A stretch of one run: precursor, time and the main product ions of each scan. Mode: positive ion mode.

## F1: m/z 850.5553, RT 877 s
782.5705 100
146.9825 74
783.5685 49
599.5009 44
850.5558 43
723.4896 22
784.5704 20
600.5077 19
577.5204 17
184.0719 12
86.0962 12
724.5027 8
578.5272 6
725.4965 5
226.9483 5
286.9929 5
467.2506 5
579.5180 5

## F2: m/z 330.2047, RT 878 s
207.1240 100
124.0884 39
165.1153 36
208.1267 23
330.2026 21
148.0862 9
230.1382 7
166.1175 5
83.0598 5

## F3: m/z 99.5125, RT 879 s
97.0099 100
88.0047 57
79.0004 15
83.9974 9
79.9971 7
98.0077 6

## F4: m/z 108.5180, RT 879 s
88.0044 100
97.0112 57
85.0081 27
97.9414 23
99.0116 22
79.9315 8

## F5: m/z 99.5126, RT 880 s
97.0099 100
88.0048 76
98.0067 23
78.9995 16
89.0020 13
83.9976 7

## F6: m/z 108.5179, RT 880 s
98.0147 100
97.0089 87
78.9996 49
88.0033 39
106.0133 36
89.0083 20
83.9991 17
93.0035 14
107.0116 14
91.9393 12
104.9496 10

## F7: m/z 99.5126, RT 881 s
97.0099 100
88.0044 99
98.0073 20
89.0023 16
78.9984 14
83.9978 7

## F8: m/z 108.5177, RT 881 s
97.0091 100
98.0139 79
87.0050 46
88.0044 42
78.9989 21
78.0003 20
96.0115 14
99.0326 12
82.9956 11
83.9975 10
89.9509 9
100.0121 9
77.9416 9
80.9414 9
88.9996 9
106.0138 9
92.9517 8
75.9448 7

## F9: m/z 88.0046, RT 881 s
88.0051 100
78.0006 40
82.9987 38
86.0119 25
79.0015 22

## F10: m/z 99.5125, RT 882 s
97.0098 100
88.0045 63
96.0096 20
78.9986 14
98.0092 13
87.0050 12
89.0013 9
83.9975 6

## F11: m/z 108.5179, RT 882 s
87.0041 100
98.0135 82
96.0099 62
77.0023 24
99.0155 19
88.0031 19
77.9984 15
78.9997 14
96.9994 13
81.9911 12
89.0014 11
106.0125 11
82.9936 9
90.9859 9
98.9485 7

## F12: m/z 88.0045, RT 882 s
77.9990 100
85.0252 31
78.9969 27
86.0061 15

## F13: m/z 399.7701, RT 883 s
339.2209 100
357.2276 63
321.2113 49
340.2274 39
125.0006 23
86.0950 20
163.0143 17
399.7654 17
331.2112 16
380.2678 13
198.9696 12
388.7612 11
313.2091 11
341.2256 11
256.0003 10
362.2457 10
317.1827 9
322.2172 9

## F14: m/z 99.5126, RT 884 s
97.0101 100
88.0047 68
87.0041 53
96.0102 32
98.0076 17
97.0296 17
79.0000 13
77.9997 10
89.0039 6
88.0272 6
79.0183 5
84.9975 4

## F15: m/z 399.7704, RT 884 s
339.2220 100
399.7684 44
184.0755 26
313.2077 25
357.2317 21
340.2205 17
86.0957 17
337.2058 14
124.9996 13
321.2239 13
138.9585 10
350.3826 9
331.2169 9
276.8252 9
347.7874 9
221.1236 8
87.0937 8
149.0084 8

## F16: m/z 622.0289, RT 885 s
622.0309 100
539.9989 14
457.9860 9
393.9764 6
331.9529 5
269.9362 5
232.9222 4
455.9918 4
477.9808 4
364.3825 4
558.0221 4
311.9424 4
351.9550 4
416.7914 4
245.9362 4
228.9059 4
475.9835 4
533.8354 3

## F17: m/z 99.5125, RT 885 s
88.0045 100
97.0102 98
96.0098 48
87.0053 40
97.0298 16
78.9994 15
77.9999 12
89.0010 10
83.9996 8
80.0066 7
94.8620 4
78.0906 4

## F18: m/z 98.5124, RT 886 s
87.0036 100
96.0100 94
97.0102 38
77.9982 34
88.0040 28
78.9998 17
89.0035 11
86.0061 10
87.0285 9
96.9545 8
85.0242 7
82.9940 6

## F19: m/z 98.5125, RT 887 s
87.0036 100
96.0101 70
88.0034 20
97.0086 17
85.0221 9
82.9998 9
77.9985 6
90.0085 6
91.0085 6
94.0322 6
95.0146 6
86.0055 5
88.0214 4

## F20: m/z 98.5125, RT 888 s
96.0093 100
87.0043 96
77.9990 33
88.0235 27
97.0087 15
95.0115 14
96.0332 12
79.0209 11
88.0034 11
89.0269 9
77.9853 9
83.0002 8
91.0073 8
82.9832 6
77.0017 5

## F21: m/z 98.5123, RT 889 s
87.0048 100
96.0099 53
77.9989 18
88.0252 10
82.9976 6
87.0262 5
88.0042 5
96.0342 4

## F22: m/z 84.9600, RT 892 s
84.9590 100
85.0103 12
85.0811 6
85.1142 4

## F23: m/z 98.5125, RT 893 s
87.0046 100
96.0095 68
77.9999 21
96.0349 13
95.0103 12
90.9491 8
78.0232 5
80.0685 5
97.0089 4
91.0407 4

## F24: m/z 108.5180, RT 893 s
87.0038 100
96.0100 58
82.9958 27
77.9978 23
95.0120 23
86.0064 17
105.0131 12
97.0094 11
106.0338 11
90.9038 10
88.0231 9
91.9396 8
90.0599 6
97.0262 6
99.9480 5
106.0122 5
81.9358 4

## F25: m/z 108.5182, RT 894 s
87.0046 100
96.0097 52
77.9978 37
95.0086 8
99.0163 6
98.0123 5
81.9381 4
90.9470 4

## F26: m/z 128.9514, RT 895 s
128.9513 100
118.0392 13
108.0153 6
87.9437 6
115.0347 6
97.0301 5
89.9370 5
84.0811 5
85.0236 4
112.9554 4
98.9541 4
88.9518 4
97.0120 4
90.9471 4
118.9354 4
125.9195 3
109.9553 3
100.9994 3

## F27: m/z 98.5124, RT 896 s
96.0088 100
87.0042 77
77.9990 34
82.9958 11
87.0468 4
79.0005 4
89.0014 4
90.9465 4
97.0061 4

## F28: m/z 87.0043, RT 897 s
84.0155 100
78.9929 93
84.9616 48

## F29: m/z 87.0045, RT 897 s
84.9600 100
87.0043 73
78.0005 29
82.9961 8

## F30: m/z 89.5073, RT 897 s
87.0042 100
77.9982 18
81.9377 11

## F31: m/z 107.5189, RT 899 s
87.0051 100
96.0091 69
77.9990 44
88.9338 27
105.9340 22
86.0070 14
105.0181 10
95.0141 9
77.0000 8
89.9400 7
81.9366 7
98.0138 5
90.9024 5
98.8804 4
97.9612 4

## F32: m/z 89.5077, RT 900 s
87.0044 100
77.9996 20
81.9378 11
82.9969 5

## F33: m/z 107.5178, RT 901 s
87.0046 100
86.0069 43
78.0000 23
96.0091 22
105.9351 22
82.9965 19
88.9320 17
89.9412 13
99.0132 13
97.9535 13
81.9374 10
77.0007 10
89.0034 9
78.9981 7
95.0125 7
99.9482 7
90.9027 6
98.9374 5

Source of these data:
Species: Homo sapiens
Instrument: maXis 4G
Preparation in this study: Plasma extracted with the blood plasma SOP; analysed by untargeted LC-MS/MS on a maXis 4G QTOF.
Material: blood plasma
Clinical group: healthy
Project: Nobel twin study blood plasma
Keywords: blood, serum, twins, NAFLD, Cirrhosis
